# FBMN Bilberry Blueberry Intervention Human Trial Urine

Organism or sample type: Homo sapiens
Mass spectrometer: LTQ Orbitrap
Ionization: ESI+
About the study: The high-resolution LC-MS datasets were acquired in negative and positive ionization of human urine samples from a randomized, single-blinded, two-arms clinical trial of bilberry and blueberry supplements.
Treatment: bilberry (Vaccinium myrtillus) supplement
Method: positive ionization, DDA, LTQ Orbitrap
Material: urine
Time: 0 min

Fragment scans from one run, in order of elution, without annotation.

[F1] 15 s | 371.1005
>50% at m/z 355.0689.
15-50% at m/z 90.9835 90.9961 91.0026 91.0307 127.0645 189.8758 189.9976 343.2760.
4-15% at m/z 91.1014 189.7892 189.8070 189.8465 189.9245 189.9659 190.0716 262.8219 348.9191.

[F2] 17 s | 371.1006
>50% at m/z 355.0692.
15-50% at m/z 90.9905 90.9950 91.0064 262.8247.
4-15% at m/z 91.0271 91.0449 91.0600 91.0717 127.0852 127.1639 143.0331 189.8249 189.8435 189.8947 189.9344 190.0752 343.2802.

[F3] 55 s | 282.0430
>50% at m/z 214.0557.
4-15% at m/z 91.0584 91.0637 91.0699 91.0903 91.0959 91.1136 91.1240 143.0470 189.9498 190.0296 190.0577 191.7846 224.8763 244.8705 246.8689 262.8133 264.0461.

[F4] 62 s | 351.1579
>50% at m/z 307.0409.
15-50% at m/z 158.9121 186.0212 252.9712 291.0125.
4-15% at m/z 91.0507 91.0809 143.0404 154.0495 189.9651 189.9994 190.0532 190.1877 230.9901 261.0351 262.8150 333.0176 343.2653.

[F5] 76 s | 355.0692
>50% at m/z 285.0088.
15-50% at m/z 91.0227 91.0603 91.0707 91.0758 91.1201 190.0602 266.9999.
4-15% at m/z 91.0477 189.9401 189.9595 189.9653 190.1355 191.7719 262.8185 268.9787 307.6867 343.2750.

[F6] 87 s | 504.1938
>50% at m/z 389.1295.
15-50% at m/z 467.2594.
4-15% at m/z 127.1167 127.1281 127.1426 143.0336 189.8816 189.9167 189.9903 190.0290 191.7693 262.8326 307.6806 314.0244 343.2898 371.1201 474.9115 486.1777.

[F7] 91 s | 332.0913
>50% at m/z 314.0799.
4-15% at m/z 90.9774 90.9946 91.0022 91.0305 91.0359 91.0471 91.0582 91.0826 91.1027 91.1281 189.9440 189.9626 189.9916 190.0071 190.0881 191.7760 262.8280.

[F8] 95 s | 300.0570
>50% at m/z 162.0216.
15-50% at m/z 91.0311 91.0462 91.0820 173.0696.
4-15% at m/z 70.9211 76.9198 91.0051 91.1249 127.1315 127.1429 143.0321 189.9081 189.9458 189.9869 190.0979 190.1758 262.8308.

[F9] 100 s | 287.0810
>50% at m/z 177.0670.
4-15% at m/z 70.9211 91.0147 91.0225 91.0290 91.0721 91.0794 91.0907 91.1064 127.1236 127.1338 143.0236 189.9030 189.9597 190.0634 190.0789 199.8350 262.8223.

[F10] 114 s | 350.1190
>50% at m/z 284.0914 332.1122.
15-50% at m/z 91.0297 91.0377 91.0507 91.0797 170.0585 189.9539 189.9995 190.0655 230.0801 275.0689 314.0988.
4-15% at m/z 184.0748 189.9152 190.0893 190.1664 343.2815.

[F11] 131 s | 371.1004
>50% at m/z 355.0694.
15-50% at m/z 91.0971.
4-15% at m/z 91.0532 91.0723 91.0778 91.0857 91.1041 91.1279 143.0402 190.0178 190.0981 190.1619 190.2056 191.7775 199.8346 262.8334 307.6987 343.2914.

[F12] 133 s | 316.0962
>50% at m/z 203.0478.
15-50% at m/z 91.0891 213.0680.
4-15% at m/z 91.0786 91.1027 91.1077 91.1141 143.0342 190.0291 190.0472 190.0680 190.0985 190.1279 190.1500 190.1865 190.2164 191.7687 262.8214.

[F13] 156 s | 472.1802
>50% at m/z 296.1483.
15-50% at m/z 189.9816 190.0509 190.1729 343.2789 467.2396.
4-15% at m/z 143.0279 190.1106 190.1363 190.1486 190.2299 199.8394 262.8246 307.6653 314.1790 314.3534 348.9343 353.1925.

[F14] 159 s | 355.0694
>50% at m/z 285.0091.
15-50% at m/z 91.0906 91.1062 266.9987.
4-15% at m/z 91.0661 143.0452 190.0233 190.0423 190.0505 190.1122 190.1462 190.2049 190.2240 191.7823 199.8384 262.8170 268.9768 343.2736.

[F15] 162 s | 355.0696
>50% at m/z 285.0088.
15-50% at m/z 91.0690 91.0916 91.0993 266.9986.
4-15% at m/z 91.0529 91.0783 91.1205 190.0053 190.0381 190.0915 190.1512 190.1946 190.2270 262.8279 268.9771 314.2309 343.2853.

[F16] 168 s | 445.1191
>50% at m/z 429.0874.
4-15% at m/z 127.1595 143.0346 189.9865 190.0175 190.0580 190.0937 190.1702 190.2109 190.2296 191.7681 262.8212 307.6856 314.1185 314.3228 314.3651 343.2796 359.0280.

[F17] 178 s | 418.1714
>50% at m/z 400.1610.
15-50% at m/z 127.1704 143.0383 173.0761 189.9487 190.0266 353.2150.
4-15% at m/z 189.9944 190.0651 190.0870 190.1607 190.1768 262.8193 283.8768 313.9894 343.2773 348.9266 383.8229.

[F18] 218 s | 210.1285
>50% at m/z 192.0952.
15-50% at m/z 191.0889 193.1014.
<4% at m/z 91.0280 91.0350 91.0469 91.0840 190.0994 191.7727.

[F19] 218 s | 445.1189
>50% at m/z 429.0878.
4-15% at m/z 127.1338 143.0299 189.8922 189.9102 189.9791 190.0002 190.0258 190.0595 190.0715 190.1496 199.8347 262.8188 307.6718 314.0364 341.0182 343.2755 359.0267.

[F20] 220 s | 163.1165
>50% at m/z 136.1053.
15-50% at m/z 135.0992 145.0835.
4-15% at m/z 133.0835 134.0900 144.0772 146.0892.
<4% at m/z 51.9197 91.0304 91.0378 91.0491 91.0554 91.0774 91.0886 127.1416 127.1620 132.0771 143.0302.

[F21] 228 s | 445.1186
>50% at m/z 429.0880.
15-50% at m/z 143.0190 353.1676.
4-15% at m/z 127.1504 127.1717 168.2113 173.0531 189.9155 189.9365 189.9898 190.0170 190.0309 190.1190 190.1958 262.8296 341.0186 343.2884 357.0539.

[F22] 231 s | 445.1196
>50% at m/z 429.0874.
4-15% at m/z 127.1477 127.1610 143.0296 189.9318 189.9513 189.9826 190.0201 190.0293 190.0444 190.1326 190.1896 190.2103 262.8344 307.6740 314.2992 343.2926 348.9820.

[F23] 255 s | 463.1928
>50% at m/z 287.1610.
15-50% at m/z 191.1036 353.1710.
4-15% at m/z 143.0195 173.0540 189.9552 189.9745 189.9977 190.0137 190.0534 190.1350 190.1643 190.2200 190.2409 262.8413 314.1501 343.3028 348.9220.

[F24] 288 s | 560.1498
>50% at m/z 381.0926.
15-50% at m/z 467.2744.
4-15% at m/z 143.0254 189.9356 189.9698 190.0144 190.0422 190.0840 190.1053 190.1227 190.1503 190.1822 199.8405 262.8425 343.3073 348.9027 384.1969 474.8939.

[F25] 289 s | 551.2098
>50% at m/z 446.1910 489.1975 507.2077 533.1864.
15-50% at m/z 189.9834 311.1235 328.1501 329.1340 361.1389 379.1497 415.1453 467.2618 534.1729.
4-15% at m/z 143.0275 190.0766 343.2971 416.1292 474.9032.

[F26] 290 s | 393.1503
>50% at m/z 300.1086 375.1402.
15-50% at m/z 216.0877 361.1252.
4-15% at m/z 127.1252 127.1394 127.1580 143.0216 189.8763 189.9022 189.9402 189.9689 189.9819 190.0965 190.1205 190.1680 262.8225 343.2773.

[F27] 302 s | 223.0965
>50% at m/z 206.0887.
15-50% at m/z 164.0783.
4-15% at m/z 91.0180 91.0269 91.0429 91.0523 91.0597 91.0696 91.0805 91.1056 91.1251 127.1325 127.1669 163.0748 189.8934 189.9404 190.0368 190.1326.

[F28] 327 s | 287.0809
>50% at m/z 177.0670.
4-15% at m/z 90.9719 90.9781 90.9846 91.0046 91.0103 91.0275 91.0556 91.0843 127.0683 127.1090 143.0370 189.8506 189.9295 189.9675 190.0477 191.7720 262.8313.

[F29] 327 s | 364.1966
>50% at m/z 203.0697.
15-50% at m/z 159.0436 185.0588 221.0806 305.1022.
4-15% at m/z 90.9697 90.9737 90.9884 91.0141 91.0243 91.0736 127.0519 127.1657 189.8676 189.9792 190.0557 262.8191 343.2755.

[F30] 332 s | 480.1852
>50% at m/z 203.0698 304.1538.
15-50% at m/z 379.1019.
4-15% at m/z 127.0612 127.0991 127.1461 143.0238 173.0589 189.7835 189.8350 189.8928 189.9372 189.9545 190.0321 262.8234 343.2809 353.1790 467.2426.

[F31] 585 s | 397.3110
>50% at m/z 335.2187.
15-50% at m/z 379.3134.
4-15% at m/z 127.0628 127.1055 127.1378 127.1504 143.0455 189.7943 189.8454 189.9211 189.9395 189.9633 190.0406 190.1168 191.7838 262.8154 341.6533 343.2679.

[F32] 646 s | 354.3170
>50% at m/z 331.3016 341.7133.
15-50% at m/z 90.9671 90.9784 90.9905 90.9978 91.0203 91.0487 91.0740 127.0820 189.7902 189.8257 189.8757 189.9370 190.0130 262.8295 313.2908.
4-15% at m/z 343.2894.

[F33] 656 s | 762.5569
>50% at m/z 745.5295.
15-50% at m/z 343.2903 467.2555 572.1589 672.8448.
4-15% at m/z 262.8312 307.6982 313.8545 313.9071 324.8053 348.9153 474.9140 509.2105 510.5498 591.3641 615.1281 615.4686 683.8693.

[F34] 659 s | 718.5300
>50% at m/z 701.5040.
15-50% at m/z 341.6829 467.2685 572.1530 672.8660.
4-15% at m/z 189.7749 189.8114 189.8537 189.9225 189.9621 189.9983 191.7760 262.8397 307.6935 313.8300 343.3008 474.8872 547.3317.

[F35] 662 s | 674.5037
>50% at m/z 657.4770.
15-50% at m/z 341.6915 572.1411 672.8359.
4-15% at m/z 189.7880 189.8254 189.8649 189.9738 190.0503 191.7719 262.8313 287.2595 307.6835 343.2845 397.2405 467.2506 474.9125 503.3048.

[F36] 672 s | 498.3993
>50% at m/z 481.3727.
15-50% at m/z 341.6670 467.2593.
4-15% at m/z 127.0519 127.0624 127.1194 143.0266 189.7888 189.8269 189.8402 189.8598 189.9554 189.9782 190.0317 199.8527 262.8331 307.6653 343.2934.

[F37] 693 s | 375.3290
>50% at m/z 313.2362.
15-50% at m/z 90.9363 90.9603 90.9821 189.7811 211.2052 341.6877.
4-15% at m/z 90.9104 90.9492 90.9543 90.9656 126.9967 127.0394 143.0283 189.8669 189.9482 262.8309 343.2833.
